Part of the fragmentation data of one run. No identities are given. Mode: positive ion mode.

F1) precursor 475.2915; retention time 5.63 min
147.082 [4.3%]  251.026 [79.6%]  252.032 [10.0%]  253.030 [3.4%]  307.095 [100.0%]  308.097 [16.8%]
309.104 [3.7%]  325.100 [2.8%]  363.160 [85.4%]  364.163 [24.2%]  419.224 [8.8%]  420.227 [2.4%]
473.336 [5.7%]

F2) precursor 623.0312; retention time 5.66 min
228.959 [4.5%]  331.937 [6.0%]  351.947 [4.3%]  393.961 [16.4%]  411.973 [4.2%]  413.967 [7.4%]
415.963 [9.2%]  455.979 [12.5%]  475.989 [16.7%]  477.982 [34.4%]  540.003 [74.5%]  541.009 [8.8%]
558.014 [27.0%]  623.031 [100.0%]

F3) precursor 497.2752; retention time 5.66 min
128.914 [4.4%]  186.967 [12.4%]  279.136 [4.5%]  337.091 [3.6%]  441.209 [35.3%]  442.209 [11.5%]
495.234 [3.7%]  497.273 [100.0%]

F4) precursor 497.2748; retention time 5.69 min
104.949 [13.2%]  128.915 [7.0%]  166.980 [6.9%]  181.053 [4.6%]  186.965 [16.9%]  309.106 [4.7%]
441.206 [23.2%]  442.209 [14.3%]  495.246 [4.7%]  497.274 [100.0%]

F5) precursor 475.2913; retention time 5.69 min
104.952 [2.5%]  228.957 [4.9%]  251.026 [64.4%]  252.026 [7.5%]  253.032 [2.6%]  269.034 [2.8%]
307.093 [100.0%]  308.100 [12.4%]  325.109 [3.2%]  363.161 [60.9%]  364.163 [14.1%]  419.227 [5.3%]

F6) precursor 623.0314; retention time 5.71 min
289.927 [8.7%]  331.940 [11.5%]  351.945 [5.2%]  393.961 [13.7%]  413.970 [10.6%]  415.963 [9.9%]
455.978 [13.3%]  457.975 [4.5%]  475.989 [13.2%]  477.984 [20.4%]  540.003 [79.7%]  541.005 [6.5%]
558.012 [26.9%]  623.031 [100.0%]

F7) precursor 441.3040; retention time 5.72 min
104.949 [4.4%]  130.027 [3.6%]  132.044 [7.1%]  142.029 [3.6%]  144.045 [3.7%]  146.025 [23.0%]
159.059 [38.2%]  160.061 [6.7%]  170.030 [4.7%]  183.121 [4.6%]  188.042 [100.0%]  189.045 [10.5%]
205.070 [11.8%]  211.120 [7.3%]

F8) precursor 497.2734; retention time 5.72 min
104.949 [9.6%]  123.005 [5.6%]  178.874 [3.4%]  186.965 [11.1%]  217.048 [3.4%]  309.105 [3.8%]
385.147 [4.7%]  441.211 [20.6%]  442.217 [8.8%]  494.280 [3.5%]  497.275 [100.0%]

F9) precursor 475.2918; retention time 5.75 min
64.928 [3.7%]  104.949 [4.8%]  147.078 [4.8%]  174.985 [5.5%]  176.036 [3.5%]  228.960 [4.0%]
251.025 [100.0%]  252.029 [6.1%]  307.093 [84.6%]  308.095 [16.6%]  363.160 [75.1%]  364.163 [15.8%]
419.227 [9.1%]  473.304 [5.4%]

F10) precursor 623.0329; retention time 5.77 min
289.923 [5.0%]  291.921 [4.5%]  331.943 [8.0%]  351.950 [4.7%]  393.961 [20.9%]  413.967 [9.5%]
415.964 [10.5%]  455.980 [11.5%]  475.987 [16.5%]  477.985 [30.5%]  540.003 [80.3%]  541.005 [9.4%]
558.013 [26.3%]  623.032 [100.0%]

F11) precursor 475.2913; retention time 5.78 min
128.914 [5.0%]  186.965 [6.0%]  223.038 [6.4%]  251.026 [100.0%]  252.029 [16.3%]  307.093 [96.2%]
308.098 [21.4%]  309.103 [5.6%]  337.095 [4.7%]  363.159 [85.3%]  364.164 [25.8%]  419.224 [5.5%]
420.222 [6.1%]  475.286 [7.0%]

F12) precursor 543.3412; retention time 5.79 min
128.916 [3.0%]  228.960 [3.3%]  232.110 [3.7%]  297.162 [2.5%]  407.232 [100.0%]  408.234 [22.8%]
409.237 [6.9%]  485.114 [2.2%]  485.263 [2.6%]  541.322 [3.1%]  543.340 [50.9%]

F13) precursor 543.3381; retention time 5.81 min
228.961 [5.7%]  232.108 [2.2%]  279.140 [2.4%]  298.119 [2.6%]  321.168 [2.3%]  322.169 [2.7%]
407.231 [100.0%]  408.235 [24.6%]  409.237 [4.7%]  427.246 [2.3%]  476.291 [3.3%]  485.269 [2.4%]
541.320 [2.9%]  543.336 [60.0%]

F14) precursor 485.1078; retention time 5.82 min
104.948 [25.8%]  107.925 [17.6%]  121.062 [12.8%]  123.043 [15.2%]  128.919 [15.6%]  136.042 [15.7%]
158.023 [14.6%]  175.055 [16.1%]  186.966 [33.2%]  483.251 [15.0%]  485.106 [100.0%]

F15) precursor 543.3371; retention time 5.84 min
104.949 [2.4%]  228.962 [2.1%]  232.107 [4.4%]  299.179 [5.7%]  321.163 [2.4%]  407.232 [100.0%]
408.236 [27.5%]  409.237 [3.6%]  476.291 [3.8%]  487.268 [2.5%]  543.339 [47.5%]

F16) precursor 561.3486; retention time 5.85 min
186.966 [2.7%]  228.961 [2.5%]  229.133 [3.4%]  236.104 [2.7%]  361.157 [4.0%]  389.228 [5.3%]
412.271 [6.6%]  446.259 [6.2%]  476.293 [23.2%]  477.296 [9.2%]  505.287 [3.2%]  519.256 [3.2%]
559.513 [4.5%]  561.349 [100.0%]

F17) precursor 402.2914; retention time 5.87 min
93.026 [2.1%]  103.010 [4.4%]  109.022 [5.0%]  120.041 [100.0%]  121.045 [8.0%]  131.013 [3.2%]
135.080 [2.8%]  137.023 [2.1%]  149.026 [2.5%]  153.021 [6.3%]  166.055 [33.5%]  167.059 [2.2%]
181.020 [23.0%]  283.244 [2.3%]

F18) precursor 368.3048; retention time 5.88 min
86.049 [100.0%]  95.042 [5.7%]  109.057 [7.5%]  121.062 [6.2%]  132.064 [84.4%]  135.079 [16.1%]
149.101 [5.6%]  195.072 [6.7%]  237.192 [5.5%]  255.101 [7.9%]  299.181 [11.1%]  300.182 [5.9%]
366.127 [8.1%]

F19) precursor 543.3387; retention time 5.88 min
104.948 [7.1%]  186.966 [4.6%]  299.181 [29.4%]  300.180 [2.9%]  321.169 [3.7%]  322.170 [3.3%]
381.187 [5.6%]  407.232 [100.0%]  408.234 [23.0%]  409.237 [3.8%]  476.291 [5.3%]  487.267 [3.0%]
541.328 [3.0%]  543.337 [47.8%]

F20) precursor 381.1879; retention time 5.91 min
104.950 [10.2%]  107.006 [5.7%]  109.023 [19.2%]  120.038 [4.7%]  137.023 [5.0%]  153.021 [12.6%]
181.019 [15.3%]  183.044 [4.4%]  299.180 [100.0%]  300.183 [29.1%]

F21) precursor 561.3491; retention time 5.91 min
128.915 [2.3%]  236.103 [2.4%]  245.091 [2.5%]  389.229 [3.9%]  408.231 [3.2%]  446.255 [2.1%]
476.292 [4.6%]  477.297 [2.7%]  504.246 [12.2%]  505.279 [8.1%]  558.365 [2.1%]  559.382 [2.3%]
559.524 [3.6%]  561.350 [100.0%]

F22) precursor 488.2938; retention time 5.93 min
104.950 [1.2%]  186.966 [1.0%]  407.232 [8.4%]  408.237 [1.8%]  432.228 [7.5%]  433.233 [2.5%]
434.235 [1.0%]  488.293 [100.0%]

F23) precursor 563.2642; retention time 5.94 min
228.957 [1.2%]  229.129 [1.5%]  236.102 [1.5%]  242.824 [1.1%]  446.252 [2.1%]  490.239 [1.1%]
491.305 [1.4%]  504.248 [4.8%]  505.247 [1.0%]  505.281 [1.2%]  560.515 [1.9%]  561.351 [33.8%]
561.416 [1.4%]  563.264 [100.0%]

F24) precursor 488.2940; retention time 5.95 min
104.949 [1.3%]  120.041 [0.5%]  128.915 [0.9%]  186.966 [1.8%]  190.095 [1.4%]  236.109 [0.6%]
264.102 [1.5%]  363.163 [0.5%]  407.231 [7.8%]  408.237 [1.7%]  432.228 [10.3%]  433.231 [1.5%]
434.241 [2.0%]  488.294 [100.0%]

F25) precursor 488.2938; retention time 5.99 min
104.949 [4.0%]  175.004 [1.0%]  184.860 [2.7%]  186.970 [2.6%]  264.106 [2.0%]  325.201 [0.9%]
341.192 [0.9%]  407.231 [10.4%]  408.237 [1.5%]  432.229 [7.2%]  433.230 [1.5%]  434.247 [1.0%]
488.293 [100.0%]

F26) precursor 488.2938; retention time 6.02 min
104.950 [4.9%]  160.990 [2.1%]  184.855 [2.5%]  186.969 [4.8%]  244.935 [3.0%]  264.104 [1.9%]
265.103 [2.7%]  432.227 [12.5%]  433.236 [4.1%]  433.367 [2.0%]  434.251 [2.1%]  488.293 [100.0%]

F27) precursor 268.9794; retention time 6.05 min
98.942 [3.9%]  104.949 [100.0%]  128.916 [11.1%]  144.911 [4.6%]

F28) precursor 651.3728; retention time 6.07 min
115.045 [22.6%]  116.030 [6.0%]  314.152 [6.8%]  337.092 [29.0%]  338.086 [6.7%]  377.303 [8.6%]
395.323 [6.4%]  427.246 [12.8%]  509.458 [25.8%]  510.458 [6.1%]  581.251 [5.7%]  595.310 [5.7%]
596.316 [6.0%]  651.373 [100.0%]

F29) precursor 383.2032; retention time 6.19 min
72.029 [6.9%]  104.951 [5.1%]  121.021 [4.3%]  123.003 [9.9%]  134.968 [4.2%]  162.019 [4.7%]
184.860 [12.2%]  299.112 [6.0%]  301.195 [100.0%]  302.197 [17.9%]  381.183 [5.1%]  381.221 [5.4%]

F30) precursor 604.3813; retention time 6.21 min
279.139 [0.9%]  440.301 [0.5%]  474.238 [0.8%]  519.253 [2.4%]  520.262 [1.2%]  546.299 [1.2%]
548.316 [7.2%]  549.321 [2.4%]  602.365 [12.5%]  604.381 [100.0%]

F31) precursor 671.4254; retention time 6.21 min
151.040 [1.0%]  279.138 [3.1%]  360.204 [39.7%]  361.207 [9.9%]  407.231 [37.3%]  408.235 [8.6%]
409.234 [1.0%]  535.315 [1.3%]  604.376 [1.4%]  605.383 [1.1%]  615.364 [3.1%]  616.365 [1.6%]
669.411 [3.1%]  671.426 [100.0%]

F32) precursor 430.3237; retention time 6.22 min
83.037 [3.2%]  103.011 [3.8%]  104.949 [18.4%]  120.041 [100.0%]  121.044 [9.2%]  131.009 [2.4%]
149.026 [5.9%]  166.054 [38.9%]  167.059 [5.4%]  186.966 [9.8%]  375.310 [3.1%]  427.325 [2.5%]

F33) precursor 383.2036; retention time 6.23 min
104.949 [5.8%]  184.860 [24.0%]  184.950 [4.8%]  217.053 [7.0%]  235.105 [5.6%]  237.087 [7.5%]
301.194 [100.0%]  302.196 [16.6%]  321.232 [4.7%]

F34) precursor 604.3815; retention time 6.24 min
474.237 [0.7%]  519.256 [1.1%]  520.259 [0.7%]  521.306 [0.7%]  546.301 [1.7%]  548.316 [6.7%]
549.321 [2.4%]  602.366 [14.8%]  604.382 [100.0%]

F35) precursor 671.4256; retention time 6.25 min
151.039 [2.0%]  279.135 [1.6%]  360.202 [59.0%]  361.204 [13.6%]  362.210 [1.5%]  407.232 [60.4%]
408.236 [12.6%]  409.235 [2.5%]  449.258 [1.8%]  604.383 [9.1%]  605.384 [3.9%]  615.352 [1.7%]
669.409 [1.7%]  671.426 [100.0%]

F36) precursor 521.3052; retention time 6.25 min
104.950 [4.1%]  184.860 [5.8%]  213.049 [2.2%]  223.034 [1.9%]  241.051 [2.9%]  242.049 [1.7%]
251.110 [2.1%]  440.305 [7.1%]  465.242 [9.6%]  466.242 [4.5%]  467.255 [2.1%]  519.191 [1.8%]
519.259 [82.9%]  521.305 [100.0%]

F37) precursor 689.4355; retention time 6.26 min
327.215 [1.7%]  509.456 [1.3%]  517.321 [2.5%]  531.436 [1.5%]  548.318 [0.9%]  604.381 [28.4%]
605.385 [13.4%]  606.389 [2.5%]  633.374 [5.5%]  634.375 [1.6%]  662.428 [1.3%]  686.443 [4.2%]
687.440 [1.2%]  689.438 [100.0%]

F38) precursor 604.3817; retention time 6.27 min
327.213 [1.0%]  474.241 [1.0%]  519.257 [0.9%]  546.303 [2.7%]  547.305 [1.2%]  548.317 [7.7%]
549.320 [2.4%]  602.366 [28.5%]  604.381 [100.0%]

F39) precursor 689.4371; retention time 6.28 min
236.099 [1.1%]  509.452 [2.0%]  517.325 [2.4%]  531.435 [1.7%]  532.439 [1.1%]  604.381 [18.2%]
605.386 [8.2%]  606.390 [1.4%]  629.412 [1.0%]  633.374 [4.9%]  634.376 [1.7%]  686.444 [4.0%]
687.448 [1.9%]  689.436 [100.0%]

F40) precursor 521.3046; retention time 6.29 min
184.859 [7.2%]  440.309 [6.2%]  465.239 [14.6%]  466.244 [3.5%]  467.256 [4.6%]  518.343 [3.8%]
519.258 [100.0%]  521.306 [95.7%]

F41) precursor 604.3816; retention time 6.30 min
519.257 [2.1%]  535.318 [1.0%]  546.299 [4.7%]  547.303 [1.7%]  548.318 [6.7%]  549.322 [2.0%]
602.366 [44.2%]  604.382 [100.0%]

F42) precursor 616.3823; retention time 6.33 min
479.257 [0.5%]  486.242 [0.7%]  504.257 [0.7%]  535.321 [16.0%]  536.325 [3.7%]  537.329 [0.9%]
540.006 [0.7%]  560.317 [6.9%]  561.318 [2.7%]  562.327 [1.3%]  616.382 [100.0%]

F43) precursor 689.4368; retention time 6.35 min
120.927 [7.2%]  163.977 [12.5%]  184.860 [8.5%]  509.463 [6.3%]  523.468 [9.0%]  531.437 [5.8%]
535.312 [7.4%]  536.325 [11.4%]  545.454 [6.0%]  604.389 [5.7%]  618.401 [6.4%]  686.443 [24.5%]
687.445 [10.5%]  689.436 [100.0%]

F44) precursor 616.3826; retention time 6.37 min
246.127 [0.6%]  479.255 [0.6%]  486.237 [0.6%]  504.251 [0.8%]  535.321 [14.2%]  536.325 [4.6%]
537.328 [0.8%]  560.315 [7.2%]  561.320 [2.5%]  562.333 [2.0%]  563.334 [0.7%]  616.382 [100.0%]

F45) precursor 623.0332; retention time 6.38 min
331.938 [8.8%]  351.946 [8.3%]  393.961 [18.3%]  413.965 [8.0%]  415.966 [11.5%]  455.983 [15.1%]
475.986 [17.3%]  477.986 [39.0%]  540.002 [92.1%]  541.008 [10.2%]  558.014 [32.0%]  619.401 [18.0%]
620.405 [22.1%]  623.032 [100.0%]

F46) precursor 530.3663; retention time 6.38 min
161.027 [50.5%]  163.043 [48.7%]  179.038 [20.9%]  181.021 [68.4%]  181.056 [22.8%]  184.859 [25.6%]
207.041 [52.2%]  208.044 [21.6%]  209.054 [49.8%]  225.050 [42.1%]  235.035 [38.3%]  253.050 [100.0%]
263.109 [33.8%]  479.256 [43.8%]

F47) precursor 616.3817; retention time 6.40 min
184.858 [1.0%]  228.961 [0.9%]  346.779 [0.5%]  479.256 [0.6%]  486.239 [1.0%]  504.254 [0.5%]
505.252 [0.6%]  535.320 [15.6%]  536.323 [4.1%]  539.995 [0.6%]  560.316 [7.9%]  561.323 [3.0%]
562.331 [2.0%]  616.382 [100.0%]

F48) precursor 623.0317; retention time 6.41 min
184.861 [5.8%]  331.941 [12.3%]  393.961 [8.8%]  413.970 [6.2%]  415.965 [6.8%]  455.987 [13.7%]
475.986 [18.4%]  477.983 [28.1%]  540.002 [78.9%]  541.003 [6.4%]  558.013 [26.4%]  619.402 [12.9%]
620.405 [17.9%]  623.031 [100.0%]

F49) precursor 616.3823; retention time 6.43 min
184.860 [2.9%]  226.855 [2.4%]  228.963 [2.8%]  393.961 [2.4%]  477.975 [3.1%]  479.261 [2.0%]
535.322 [26.4%]  536.324 [6.3%]  540.005 [3.0%]  558.011 [3.3%]  560.321 [8.7%]  561.320 [5.0%]
562.334 [4.7%]  616.384 [100.0%]

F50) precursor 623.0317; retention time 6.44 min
184.858 [6.9%]  331.936 [7.0%]  351.945 [5.6%]  393.962 [15.5%]  413.972 [7.9%]  415.961 [9.2%]
455.980 [11.1%]  475.989 [16.1%]  477.985 [30.9%]  540.001 [79.2%]  541.005 [5.4%]  558.014 [30.8%]
620.400 [7.0%]  623.031 [100.0%]

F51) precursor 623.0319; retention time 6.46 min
184.860 [5.8%]  287.932 [4.9%]  331.939 [6.0%]  351.949 [6.2%]  393.960 [17.5%]  413.968 [11.1%]
415.963 [10.8%]  455.982 [14.9%]  475.988 [13.7%]  477.984 [26.5%]  540.004 [79.2%]  541.003 [7.7%]
558.016 [29.1%]  623.031 [100.0%]

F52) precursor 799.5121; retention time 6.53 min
151.039 [2.5%]  219.096 [2.6%]  279.139 [10.8%]  360.211 [1.6%]  407.230 [24.4%]  408.237 [3.8%]
488.294 [10.8%]  489.300 [4.6%]  519.252 [1.5%]  663.410 [10.9%]  664.411 [5.3%]  732.461 [1.4%]
797.496 [5.6%]  799.514 [100.0%]

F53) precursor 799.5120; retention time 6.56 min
151.038 [1.8%]  219.100 [1.9%]  279.139 [12.9%]  280.141 [2.2%]  407.231 [29.6%]  408.235 [6.7%]
409.235 [1.8%]  488.293 [24.0%]  489.297 [5.9%]  633.156 [1.8%]  663.408 [9.7%]  664.413 [5.3%]
732.464 [1.7%]  799.514 [100.0%]

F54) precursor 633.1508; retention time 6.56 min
184.859 [5.9%]  223.039 [7.5%]  224.042 [5.6%]  225.022 [5.5%]  299.045 [9.6%]  301.041 [7.4%]
329.229 [8.0%]  355.058 [6.3%]  356.060 [8.5%]  357.055 [18.2%]  358.058 [6.1%]  373.091 [4.8%]
631.462 [4.6%]  633.151 [100.0%]

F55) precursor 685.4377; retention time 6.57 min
120.926 [8.5%]  163.976 [25.5%]  184.858 [6.1%]  407.230 [4.0%]  509.455 [4.0%]  519.258 [7.6%]
523.468 [17.8%]  524.475 [5.3%]  531.435 [4.8%]  545.452 [9.9%]  546.460 [4.8%]  629.417 [4.4%]
643.428 [13.1%]  685.437 [100.0%]

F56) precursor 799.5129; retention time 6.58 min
151.038 [2.2%]  219.099 [2.8%]  279.138 [7.4%]  360.202 [1.6%]  407.232 [33.5%]  408.236 [5.2%]
409.238 [1.6%]  488.293 [27.6%]  489.296 [8.4%]  663.407 [11.5%]  664.413 [4.7%]  732.470 [6.4%]
733.477 [2.7%]  799.513 [100.0%]

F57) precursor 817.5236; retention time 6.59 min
184.859 [0.6%]  645.400 [0.8%]  646.405 [0.6%]  731.455 [0.6%]  732.467 [26.6%]  733.471 [10.7%]
734.476 [2.6%]  761.464 [1.3%]  762.464 [1.1%]  814.526 [1.0%]  815.518 [0.7%]  817.523 [100.0%]

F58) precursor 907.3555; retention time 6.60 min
119.044 [1.2%]  120.049 [0.5%]  247.146 [0.5%]  407.232 [1.2%]  515.192 [0.8%]  651.408 [0.6%]
730.452 [0.8%]  732.468 [1.8%]  768.302 [0.8%]  808.327 [0.5%]  886.377 [0.9%]  887.389 [1.6%]
904.551 [0.8%]  907.356 [100.0%]

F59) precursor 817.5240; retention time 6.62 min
645.405 [1.5%]  651.408 [1.1%]  652.412 [0.5%]  730.442 [0.6%]  732.468 [16.6%]  733.471 [5.8%]
734.478 [2.0%]  735.480 [0.9%]  736.464 [0.8%]  761.459 [2.4%]  762.453 [1.2%]  814.531 [1.9%]
815.554 [1.0%]  817.524 [100.0%]

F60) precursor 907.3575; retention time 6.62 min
247.143 [1.2%]  407.227 [1.6%]  448.189 [0.6%]  488.291 [1.1%]  515.183 [0.7%]  516.189 [0.6%]
650.216 [0.6%]  708.462 [0.6%]  730.450 [0.6%]  732.468 [0.6%]  886.379 [1.5%]  887.384 [0.6%]
904.565 [0.8%]  907.357 [100.0%]

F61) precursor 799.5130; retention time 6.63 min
219.100 [3.6%]  279.137 [3.7%]  407.230 [38.4%]  408.233 [10.8%]  488.294 [28.7%]  489.298 [7.6%]
651.410 [7.2%]  663.408 [11.8%]  664.411 [4.5%]  730.452 [4.6%]  732.469 [8.5%]  733.470 [4.5%]
797.502 [4.1%]  799.513 [100.0%]

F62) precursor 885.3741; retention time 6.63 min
91.009 [10.7%]  119.045 [70.9%]  120.049 [9.9%]  455.092 [9.1%]  495.129 [9.8%]  649.215 [21.1%]
689.244 [24.8%]  690.248 [9.8%]  732.465 [11.4%]  767.294 [68.0%]  768.295 [20.7%]  807.324 [38.7%]
808.333 [17.7%]  885.377 [100.0%]

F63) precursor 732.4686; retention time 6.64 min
279.137 [1.0%]  674.390 [2.8%]  675.390 [1.1%]  676.405 [4.3%]  677.411 [2.2%]  730.453 [46.9%]
732.468 [100.0%]

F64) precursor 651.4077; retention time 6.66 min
115.046 [1.5%]  184.859 [1.8%]  279.138 [4.2%]  337.095 [2.7%]  346.775 [1.4%]  521.277 [1.3%]
593.327 [4.3%]  594.334 [1.2%]  595.344 [5.8%]  596.353 [1.9%]  649.393 [56.9%]  651.408 [100.0%]

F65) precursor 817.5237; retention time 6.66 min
184.860 [1.8%]  360.204 [1.2%]  407.227 [2.0%]  663.409 [4.7%]  664.411 [4.1%]  732.469 [15.5%]
733.472 [7.9%]  734.471 [2.2%]  746.476 [1.4%]  761.457 [1.4%]  813.530 [1.4%]  814.534 [3.8%]
815.526 [1.9%]  817.524 [100.0%]

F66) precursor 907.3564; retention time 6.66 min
170.120 [1.2%]  181.052 [1.3%]  407.234 [1.5%]  515.195 [1.5%]  651.410 [1.7%]  663.410 [10.3%]
664.418 [3.1%]  732.481 [1.8%]  744.468 [7.3%]  745.454 [1.9%]  746.473 [1.4%]  767.490 [1.4%]
887.376 [1.7%]  907.358 [100.0%]

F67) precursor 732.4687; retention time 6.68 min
184.861 [1.9%]  279.140 [1.8%]  651.407 [3.6%]  663.409 [26.3%]  664.417 [9.4%]  665.418 [2.6%]
674.385 [4.3%]  676.402 [3.8%]  677.405 [2.9%]  730.452 [82.9%]  732.466 [100.0%]

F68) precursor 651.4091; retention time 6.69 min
115.046 [3.3%]  184.860 [5.7%]  266.871 [1.9%]  279.137 [6.7%]  284.794 [1.9%]  314.157 [2.9%]
337.094 [5.9%]  346.776 [2.7%]  377.309 [2.1%]  537.265 [1.8%]  593.329 [1.9%]  595.345 [5.1%]
649.393 [44.8%]  651.407 [100.0%]

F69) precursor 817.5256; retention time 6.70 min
360.199 [2.6%]  407.231 [3.3%]  651.411 [3.0%]  663.409 [19.1%]  664.414 [30.0%]  665.409 [7.4%]
732.463 [8.2%]  733.460 [3.0%]  734.446 [2.7%]  746.489 [5.6%]  747.490 [7.7%]  814.536 [3.0%]
815.532 [2.8%]  817.524 [100.0%]

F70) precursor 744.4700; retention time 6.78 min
607.346 [2.1%]  663.408 [100.0%]  664.413 [38.1%]  665.416 [8.3%]  744.469 [57.4%]

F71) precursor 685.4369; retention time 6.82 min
120.925 [1.6%]  163.975 [4.4%]  184.859 [3.1%]  421.128 [1.5%]  509.463 [2.2%]  519.255 [6.5%]
520.258 [2.6%]  523.463 [3.7%]  524.474 [1.7%]  531.436 [1.1%]  545.451 [3.5%]  546.460 [2.1%]
643.427 [1.3%]  685.437 [100.0%]

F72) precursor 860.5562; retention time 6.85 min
722.478 [1.7%]  802.472 [0.7%]  803.482 [0.6%]  804.494 [1.3%]  805.491 [0.8%]  858.542 [27.2%]
860.555 [100.0%]

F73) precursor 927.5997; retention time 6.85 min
151.040 [2.5%]  219.097 [2.6%]  279.135 [6.0%]  298.122 [2.5%]  360.204 [2.5%]  407.230 [19.5%]
408.230 [2.0%]  616.379 [9.1%]  617.388 [5.2%]  618.397 [2.4%]  663.410 [3.6%]  664.416 [2.1%]
860.544 [2.3%]  927.599 [100.0%]

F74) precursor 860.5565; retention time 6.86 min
722.473 [0.9%]  777.482 [0.6%]  802.479 [0.8%]  804.491 [2.0%]  805.495 [1.1%]  858.542 [28.4%]
860.557 [100.0%]

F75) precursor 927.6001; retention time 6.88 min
151.037 [3.5%]  219.097 [4.3%]  279.136 [7.4%]  298.121 [2.4%]  360.207 [2.8%]  407.233 [15.6%]
408.237 [3.7%]  616.383 [9.7%]  617.389 [3.0%]  663.407 [5.1%]  860.555 [8.8%]  861.562 [2.9%]
924.340 [4.5%]  927.601 [100.0%]

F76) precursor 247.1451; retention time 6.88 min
80.899 [5.1%]  104.953 [6.5%]  107.017 [10.2%]  107.926 [6.3%]  124.048 [100.0%]  125.051 [8.6%]
148.051 [16.5%]  165.083 [14.6%]  184.860 [21.4%]

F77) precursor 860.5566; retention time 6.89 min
777.489 [0.7%]  802.479 [0.6%]  804.492 [1.7%]  805.494 [1.0%]  858.541 [27.0%]  860.557 [100.0%]

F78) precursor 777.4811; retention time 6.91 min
279.143 [0.5%]  407.240 [0.6%]  647.342 [0.8%]  721.416 [4.9%]  722.422 [1.2%]  722.476 [0.9%]
723.430 [2.1%]  724.437 [0.6%]  777.481 [100.0%]

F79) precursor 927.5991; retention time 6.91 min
279.138 [11.2%]  298.122 [12.9%]  407.233 [23.6%]  408.234 [7.7%]  532.173 [7.8%]  616.376 [10.4%]
663.409 [8.4%]  846.548 [5.9%]  858.552 [5.3%]  860.559 [13.0%]  861.567 [6.5%]  924.343 [22.4%]
925.339 [13.6%]  927.601 [100.0%]

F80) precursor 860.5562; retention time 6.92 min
777.482 [1.1%]  779.498 [1.8%]  802.477 [1.5%]  804.491 [2.2%]  858.541 [47.7%]  860.557 [100.0%]

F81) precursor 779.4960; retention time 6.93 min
721.413 [3.5%]  722.421 [1.8%]  723.435 [2.9%]  777.481 [77.1%]  779.496 [100.0%]

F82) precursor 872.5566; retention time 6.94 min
707.169 [0.6%]  791.496 [4.2%]  792.497 [2.2%]  793.504 [1.0%]  816.487 [2.0%]  817.500 [1.0%]
818.506 [0.8%]  872.557 [100.0%]

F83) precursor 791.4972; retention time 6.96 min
735.434 [3.8%]  736.440 [1.1%]  791.497 [100.0%]

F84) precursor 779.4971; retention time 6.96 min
721.420 [3.4%]  722.426 [2.2%]  723.435 [3.9%]  724.443 [2.0%]  777.481 [77.3%]  779.496 [100.0%]

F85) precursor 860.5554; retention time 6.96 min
722.478 [1.4%]  777.478 [3.0%]  778.483 [2.2%]  779.494 [6.4%]  780.500 [3.1%]  791.500 [4.7%]
792.502 [1.7%]  802.480 [1.0%]  804.491 [1.9%]  858.541 [45.6%]  860.556 [100.0%]

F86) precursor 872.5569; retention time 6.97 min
722.473 [0.6%]  791.497 [13.8%]  792.499 [5.0%]  793.501 [1.6%]  816.491 [2.1%]  817.490 [1.0%]
818.510 [0.7%]  872.557 [100.0%]

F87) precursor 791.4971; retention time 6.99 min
735.432 [3.8%]  736.434 [1.8%]  791.497 [100.0%]

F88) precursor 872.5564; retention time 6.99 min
100.069 [0.6%]  791.497 [17.7%]  792.500 [8.4%]  793.502 [1.8%]  816.489 [1.9%]  817.499 [0.6%]
818.490 [0.6%]  872.556 [100.0%]

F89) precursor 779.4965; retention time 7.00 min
184.865 [1.0%]  721.412 [2.0%]  722.419 [1.0%]  723.434 [3.4%]  724.430 [1.5%]  777.482 [42.5%]
779.496 [100.0%]

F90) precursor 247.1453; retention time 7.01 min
80.899 [11.6%]  83.012 [7.0%]  104.950 [11.4%]  107.019 [9.4%]  124.048 [100.0%]  125.051 [6.1%]
148.053 [30.4%]  149.053 [4.4%]  165.082 [9.1%]  184.860 [13.8%]

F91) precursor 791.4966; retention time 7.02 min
735.433 [4.2%]  736.437 [1.7%]  791.497 [100.0%]

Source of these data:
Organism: Pseudomonas fluorescens
Mass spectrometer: impact HD
Study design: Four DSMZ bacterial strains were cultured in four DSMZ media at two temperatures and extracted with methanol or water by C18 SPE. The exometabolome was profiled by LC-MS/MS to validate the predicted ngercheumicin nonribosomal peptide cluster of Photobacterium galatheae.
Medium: DSMZ medium 535
Setting: growth temperature 28 C
Extract: methanol
Strain: DSM 106121
Dataset: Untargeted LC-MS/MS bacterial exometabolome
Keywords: Natural products
Accession: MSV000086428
